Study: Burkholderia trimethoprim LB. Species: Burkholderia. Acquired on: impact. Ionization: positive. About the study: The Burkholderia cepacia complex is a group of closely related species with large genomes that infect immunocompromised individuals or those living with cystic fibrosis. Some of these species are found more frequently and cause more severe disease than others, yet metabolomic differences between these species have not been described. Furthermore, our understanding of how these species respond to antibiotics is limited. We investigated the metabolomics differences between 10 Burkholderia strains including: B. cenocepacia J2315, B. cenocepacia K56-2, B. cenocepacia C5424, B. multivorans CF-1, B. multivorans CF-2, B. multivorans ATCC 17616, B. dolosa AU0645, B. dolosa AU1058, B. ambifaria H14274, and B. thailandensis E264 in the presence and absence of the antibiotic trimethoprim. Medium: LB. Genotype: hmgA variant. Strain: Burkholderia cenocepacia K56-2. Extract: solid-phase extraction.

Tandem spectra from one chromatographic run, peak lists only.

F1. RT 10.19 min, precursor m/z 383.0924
strong (>30%): 321.073 383.091
medium (5-30%): 269.128 303.116 320.064 322.073 335.089 336.096 353.045
weak (<5%): 257.129 270.134 287.085 288.091 301.102 302.107 303.062 304.119 305.040 319.058 354.046 355.041 368.067

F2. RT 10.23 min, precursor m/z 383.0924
strong (>30%): 321.073 383.091
medium (5-30%): 269.129 302.108 303.116 319.057 320.065 322.075 335.089 336.095 353.045
weak (<5%): 125.107 255.113 257.128 259.091 270.133 287.085 288.092 301.100 303.062 304.119 305.041 306.048 323.069 338.022 354.047 355.042 368.068

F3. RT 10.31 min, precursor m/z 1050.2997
strong (>30%): 229.154 1050.297
medium (5-30%): 155.081 230.158 261.007 302.150 376.223 530.297
weak (<5%): 262.010 274.155 399.203 531.300 790.298

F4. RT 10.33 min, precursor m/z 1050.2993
strong (>30%): 229.154 1050.296
medium (5-30%): 155.081 230.158 261.007 302.150 376.223 530.297
weak (<5%): 262.010 263.003 274.155 399.203 531.299

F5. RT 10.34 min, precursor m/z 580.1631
strong (>30%): 330.065 580.161
medium (5-30%): 261.008 331.068 332.062 378.066 477.135 481.093
weak (<5%): 116.070 227.019 276.018 282.060 334.020 358.060

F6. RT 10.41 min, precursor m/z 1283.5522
strong (>30%): 1283.551
medium (5-30%): 812.320 940.379 941.382
weak (<5%): 229.156 330.066 427.116 455.114 699.234 813.327 942.377

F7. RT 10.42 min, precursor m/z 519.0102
strong (>30%): 199.024 261.007
medium (5-30%): 211.996 213.003 227.019 245.983 262.010 263.003 409.977 471.005
weak (<5%): 200.027 214.010 228.023 331.012 378.004 390.976 410.980 425.000 452.995 472.009

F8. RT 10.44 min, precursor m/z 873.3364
strong (>30%): 316.049 873.332
medium (5-30%): 155.081 229.154 286.176 317.052 318.046 383.229
weak (<5%): 70.065 230.158 384.232 491.113

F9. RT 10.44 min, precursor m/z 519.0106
strong (>30%): 261.006
medium (5-30%): 199.024 211.995 213.001 227.019 245.982 262.009 263.002 409.976 471.005
weak (<5%): 171.029 200.027 214.010 228.022 331.012 378.004 390.976 410.981 424.999 452.994 472.008

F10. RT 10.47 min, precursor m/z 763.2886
strong (>30%): 394.061 422.055 507.145 763.284
medium (5-30%): 70.065 229.155 261.007 344.081 345.085 395.063 423.060 508.147 509.143 535.139
weak (<5%): 86.096 183.150 227.020 276.020 375.059 396.057 424.054

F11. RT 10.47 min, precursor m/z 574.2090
strong (>30%): 261.007
medium (5-30%): 70.065 199.024 201.124 211.996 213.002 227.019 229.155 245.982 262.009 263.004 312.134 314.207 574.205
weak (<5%): 116.070 200.027 214.011 228.023 295.110 313.139 315.210

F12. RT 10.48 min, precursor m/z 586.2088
strong (>30%): 330.065 443.148 586.207
medium (5-30%): 261.006 298.057 331.068 332.062 344.080 358.061 444.154 445.151 471.142
weak (<5%): 70.066 345.082

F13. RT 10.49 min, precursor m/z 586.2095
strong (>30%): 330.065 443.149 586.207
medium (5-30%): 261.007 331.068 332.064 344.080 358.061 444.152
weak (<5%): 215.019 227.020 268.045 282.063 345.084 359.064 445.147 471.145

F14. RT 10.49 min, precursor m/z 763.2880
strong (>30%): 394.061 422.055 507.144 763.286
medium (5-30%): 229.154 261.007 344.081 395.062 423.059 508.148 509.142 535.141
weak (<5%): 70.065 273.160 276.019 345.084 346.076 396.058 424.054 536.141

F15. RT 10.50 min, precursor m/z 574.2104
strong (>30%): 199.024 227.020 261.007
medium (5-30%): 70.065 201.123 211.996 229.154 245.984 262.010 263.005 312.135 314.208 330.065 383.227 574.206
weak (<5%): 493.126

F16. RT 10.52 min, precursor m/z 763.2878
strong (>30%): 394.059 422.054 507.144 763.283
medium (5-30%): 229.154 261.007 344.080 395.062 423.057 508.146 509.142 535.140
weak (<5%): 70.065 86.096 273.160 276.016 316.052 345.082 346.077 396.056 424.051 504.281

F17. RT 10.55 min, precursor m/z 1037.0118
strong (>30%): 261.007
medium (5-30%): 262.010 263.003 471.006 519.009
weak (<5%): 199.025 227.020 331.013 425.001 452.996 472.008 520.012

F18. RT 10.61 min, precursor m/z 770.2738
strong (>30%): 229.155 298.002
medium (5-30%): 70.065 230.158 299.005 367.061 395.055 770.269
weak (<5%): 299.999 396.058

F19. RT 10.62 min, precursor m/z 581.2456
strong (>30%): 229.155 261.007
medium (5-30%): 70.065 199.025 227.020 245.983 247.144 262.009 263.005 275.139 286.178 293.221 306.002 306.993 310.210 383.230 581.245
weak (<5%): 116.071 211.996 213.003 219.148

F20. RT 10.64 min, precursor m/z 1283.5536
strong (>30%): 827.429 1283.550
medium (5-30%): 330.066 429.133 455.265 457.128 583.324 584.328 828.433 911.386 1039.445 1040.450
weak (<5%): 229.155 245.114 332.062 342.181 373.171 430.137 431.131 456.272 458.131 459.125 554.183 798.304 810.401 829.434 912.385 1041.443

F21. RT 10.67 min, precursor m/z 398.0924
strong (>30%): 199.025 261.007
medium (5-30%): 211.996 213.003 227.020 245.984 262.011 263.003
weak (<5%): 171.030 214.012

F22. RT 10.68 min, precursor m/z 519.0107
strong (>30%): 261.007 409.977 471.005
medium (5-30%): 181.032 199.025 211.997 215.019 227.020 244.130 245.983 262.010 263.005 331.010 366.959 378.004 410.980 411.976 425.000 452.997 472.012 473.002
weak (<5%): 213.003 216.022 234.991 321.009 367.964 423.005 426.007

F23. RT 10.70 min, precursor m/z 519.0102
strong (>30%): 215.020 261.007 409.977 471.006
medium (5-30%): 181.032 199.025 200.027 211.996 213.002 214.012 227.020 244.130 245.984 262.010 263.004 321.012 331.011 334.986 366.960 376.998 378.004 410.980 411.976 425.001 426.004 452.994 472.008 473.003

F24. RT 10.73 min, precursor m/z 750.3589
strong (>30%): 229.155 284.077
medium (5-30%): 70.065 230.158 285.081 286.074 312.073 409.125 522.210 523.214 750.356
weak (<5%): 183.150 261.007

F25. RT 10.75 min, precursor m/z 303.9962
strong (>30%): 257.000 303.995
medium (5-30%): 208.995 210.003 211.011 223.011 224.018 240.969 241.976 255.992 258.994 273.948 288.972

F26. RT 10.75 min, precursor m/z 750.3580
strong (>30%): 229.155 284.078
medium (5-30%): 70.065 230.158 285.080 286.075 409.125 522.209 750.354
weak (<5%): 183.149 312.074 523.210

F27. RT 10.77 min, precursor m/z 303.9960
strong (>30%): 223.012 241.976 256.999 303.995
medium (5-30%): 207.988 208.996 210.004 211.012 224.017 240.968 255.993 258.002 258.996
weak (<5%): 179.993 226.952 242.979 243.971 254.983 273.949 288.971

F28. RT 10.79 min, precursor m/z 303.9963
strong (>30%): 241.976 257.000 303.995
medium (5-30%): 207.989 208.996 210.003 211.011 223.012 224.019 240.968 242.978 243.971 255.992 258.003 288.971
weak (<5%): 179.994 195.988 196.996 213.982 225.008 226.954 258.996 273.949

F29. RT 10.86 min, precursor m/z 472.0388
strong (>30%): 440.011
medium (5-30%): 165.000 211.994 213.001 245.030 377.990 392.007 393.012 409.965 424.991 441.013 442.008 472.038
weak (<5%): 197.981 390.999

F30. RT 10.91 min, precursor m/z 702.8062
strong (>30%): 429.133 702.802
medium (5-30%): 330.065 430.136 653.268
weak (<5%): 261.006 331.067 344.183 358.061 431.131 457.129 653.771
